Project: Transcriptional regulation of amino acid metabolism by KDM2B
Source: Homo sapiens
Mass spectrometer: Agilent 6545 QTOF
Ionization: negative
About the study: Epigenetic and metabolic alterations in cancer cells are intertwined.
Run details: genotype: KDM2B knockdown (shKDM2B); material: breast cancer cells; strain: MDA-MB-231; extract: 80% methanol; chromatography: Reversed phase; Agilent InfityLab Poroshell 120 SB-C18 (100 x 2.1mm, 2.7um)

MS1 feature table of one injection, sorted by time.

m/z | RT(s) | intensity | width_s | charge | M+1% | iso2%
292.0491 | 1141 | 1.2e5 | 34 | - | - | -
293.0448 | 1141 | 7.9e4 | 28 | - | - | -
170.9899 | 1144 | 8.4e4 | 50 | - | - | -
291.0530 | 1144 | 7.9e4 | 21 | - | - | -
138.9837 | 1144 | 6.7e4 | 57 | - | - | -
258.9156 | 1145 | 4.1e4 | 20 | - | - | -
102.9474 | 1150 | 6.4e4 | 14 | - | - | -
207.0291 | 1152 | 8.2e4 | 28 | - | - | -
426.0222 | 1153 | 1.4e5 | 40 | - | - | -
382.5511 | 1155 | 7.5e4 | 42 | - | - | -
164.9263 | 1157 | 9.3e4 | 34 | - | - | -
186.9332 | 1159 | 3.7e4 | 63 | - | - | -
403.5557 | 1159 | 5.6e4 | 39 | - | - | -
188.0216 | 1160 | 4.9e4 | 40 | - | - | -
402.9950 | 1161 | 6.7e4 | 50 | - | - | -
189.0181 | 1161 | 5.3e4 | 8 | - | - | -
158.9774 | 1163 | 9.9e4 | 14 | - | - | -
442.0178 | 1164 | 5.4e4 | 64 | - | - | -
209.0278 | 1165 | 5.0e4 | 64 | - | - | -
188.9809 | 1165 | 5.6e4 | 4 | - | - | -
221.9463 | 1165 | 7.9e4 | 43 | - | - | -
178.9768 | 1165 | 5.7e4 | 42 | - | - | -
235.0219 | 1166 | 7.4e4 | 36 | - | - | -
188.9809 | 1172 | 5.8e4 | 16 | - | - | -
233.0302 | 1175 | 3.7e4 | 23 | - | - | -
234.0254 | 1177 | 8.6e4 | 40 | - | - | -
102.9474 | 1178 | 5.5e4 | 18 | - | - | -
98.9543 | 1187 | 1.3e5 | 62 | - | - | -
567.9160 | 1187 | 1.0e5 | 88 | - | - | -
189.0178 | 1188 | 4.3e4 | 3 | - | - | -
163.0408 | 1188 | 1.1e5 | 86 | - | - | -
103.0386 | 1190 | 5.5e4 | 14 | - | - | -
176.0243 | 1191 | 1.4e5 | 18 | - | - | -
165.0203 | 1194 | 1.5e5 | 118 | - | - | -
505.9878 | 1195 | 2.8e5 | 191 | - | - | -
164.0240 | 1196 | 4.2e4 | 64 | - | - | -
521.9840 | 1198 | 6.2e4 | 171 | - | - | -
196.0345 | 1203 | 3.9e4 | 89 | - | - | -
604.9052 | 1209 | 3.7e4 | 121 | - | - | -
193.0155 | 1210 | 8.1e4 | 241 | - | - | -
289.0582 | 1211 | 9.4e4 | 119 | - | - | -
135.0093 | 1211 | 4.3e4 | 66 | - | - | -
199.9354 | 1213 | 3.7e4 | 211 | - | - | -
174.0082 | 1215 | 6.5e4 | 55 | - | - | -
116.9271 | 1228 | 1.1e5 | 89 | - | - | -
188.9067 | 1235 | 4.0e4 | 265 | - | - | -
99.0073 | 1239 | 5.1e4 | 7 | - | - | -
174.0445 | 1257 | 7.1e4 | 5 | - | - | -
205.0516 | 1260 | 5.0e4 | 10 | - | - | -
174.0081 | 1261 | 6.6e4 | 5 | - | - | -
173.0253 | 1268 | 3.7e4 | 86 | - | - | -
142.9950 | 1274 | 3.9e4 | 167 | - | - | -
174.0445 | 1274 | 8.1e4 | 16 | - | - | -
163.0047 | 1290 | 5.5e4 | 11 | - | - | -
162.9852 | 1298 | 5.5e4 | 3 | - | - | -
162.9854 | 1302 | 6.2e4 | 4 | - | - | -
174.0445 | 1308 | 8.1e4 | 232 | - | - | -
162.9854 | 1313 | 5.9e4 | 8 | - | - | -
163.0048 | 1327 | 5.3e4 | 15 | - | - | -
164.9263 | 1329 | 7.4e4 | 7 | - | - | -
117.0179 | 1348 | 9.9e4 | 20 | - | - | -
164.9263 | 1357 | 7.5e4 | 22 | - | - | -
116.9270 | 1360 | 8.6e4 | 4 | - | - | -
117.0179 | 1373 | 9.8e4 | 21 | - | - | -
165.0203 | 1373 | 7.2e4 | 6 | - | - | -
116.9270 | 1384 | 9.2e4 | 6 | - | - | -
165.0203 | 1385 | 7.0e4 | 6 | - | - | -
117.0179 | 1388 | 9.6e4 | 6 | - | - | -
165.0203 | 1391 | 6.8e4 | 5 | - | - | -
117.0179 | 1405 | 1.0e5 | 26 | - | - | -
192.9281 | 1413 | 4.6e4 | 5 | - | - | -
116.9271 | 1420 | 1.1e5 | 8 | - | - | -
207.9306 | 1425 | 1.6e5 | 260 | - | - | -
193.0155 | 1431 | 5.2e4 | 67 | - | - | -
207.9306 | 1454 | 1.4e5 | 22 | - | - | -
164.9263 | 1472 | 8.1e4 | 98 | - | - | -
162.9853 | 1475 | 6.7e4 | 230 | - | - | -
192.9280 | 1475 | 4.5e4 | 3 | - | - | -
207.8360 | 1476 | 1.4e5 | 11 | - | - | -
207.8360 | 1490 | 1.8e5 | 20 | - | - | -
165.0202 | 1490 | 7.1e4 | 10 | - | - | -
192.9281 | 1491 | 7.4e4 | 34 | - | - | -
207.9306 | 1494 | 1.7e5 | 41 | - | - | -
193.0155 | 1512 | 5.2e4 | 30 | - | - | -
164.9263 | 1514 | 7.3e4 | 5 | - | - | -
165.0203 | 1519 | 7.2e4 | 15 | - | - | -
164.9263 | 1526 | 7.3e4 | 4 | - | - | -
174.0444 | 1529 | 7.2e4 | 31 | - | - | -
164.9263 | 1531 | 7.0e4 | 4 | - | - | -
207.8360 | 1532 | 1.5e5 | 15 | - | - | -
188.9066 | 1536 | 3.6e4 | 36 | - | - | -
207.9306 | 1540 | 1.4e5 | 5 | - | - | -
164.9263 | 1542 | 7.0e4 | 5 | - | - | -
193.0155 | 1547 | 4.4e4 | 5 | - | - | -
165.0203 | 1554 | 6.7e4 | 6 | - | - | -
207.8360 | 1560 | 1.7e5 | 26 | - | - | -
192.9281 | 1567 | 5.9e4 | 30 | - | - | -
207.9306 | 1569 | 1.7e5 | 6 | - | - | -
165.0203 | 1570 | 6.9e4 | 13 | - | - | -
193.0155 | 1578 | 5.0e4 | 106 | - | - | -
207.9306 | 1581 | 1.6e5 | 2 | - | - | -
164.9263 | 1593 | 7.4e4 | 9 | - | - | -
207.8360 | 1605 | 1.5e5 | 5 | - | - | -
207.9306 | 1614 | 1.5e5 | 30 | - | - | -
165.0202 | 1618 | 6.6e4 | 5 | - | - | -
162.9853 | 1648 | 6.9e4 | 167 | - | - | -
207.8360 | 1659 | 1.4e5 | 7 | - | - | -
151.0601 | 1664 | 3.7e4 | 5 | - | - | -
207.8360 | 1675 | 1.7e5 | 14 | - | - | -
192.9279 | 1677 | 4.8e4 | 5 | - | - | -
165.0202 | 1678 | 6.6e4 | 4 | - | - | -
193.0155 | 1682 | 4.5e4 | 8 | - | - | -
207.9306 | 1688 | 1.6e5 | 10 | - | - | -
164.9263 | 1688 | 7.8e4 | 69 | - | - | -
165.0201 | 1691 | 6.4e4 | 5 | - | - | -
192.9279 | 1692 | 6.6e4 | 19 | - | - | -
207.9306 | 1695 | 1.8e5 | 24 | - | - | -
207.8360 | 1695 | 1.9e5 | 9 | - | - | -
164.9263 | 1700 | 7.4e4 | 11 | - | - | -
193.0154 | 1710 | 4.9e4 | 3 | - | - | -
164.9263 | 1713 | 6.6e4 | 5 | - | - | -
165.0201 | 1716 | 7.0e4 | 4 | - | - | -
207.9306 | 1720 | 1.9e5 | 5 | - | - | -
192.9279 | 1720 | 6.8e4 | 31 | - | - | -
207.8360 | 1723 | 1.8e5 | 3 | - | - | -
165.0203 | 1727 | 7.0e4 | 4 | - | - | -
193.0155 | 1745 | 5.3e4 | 10 | - | - | -
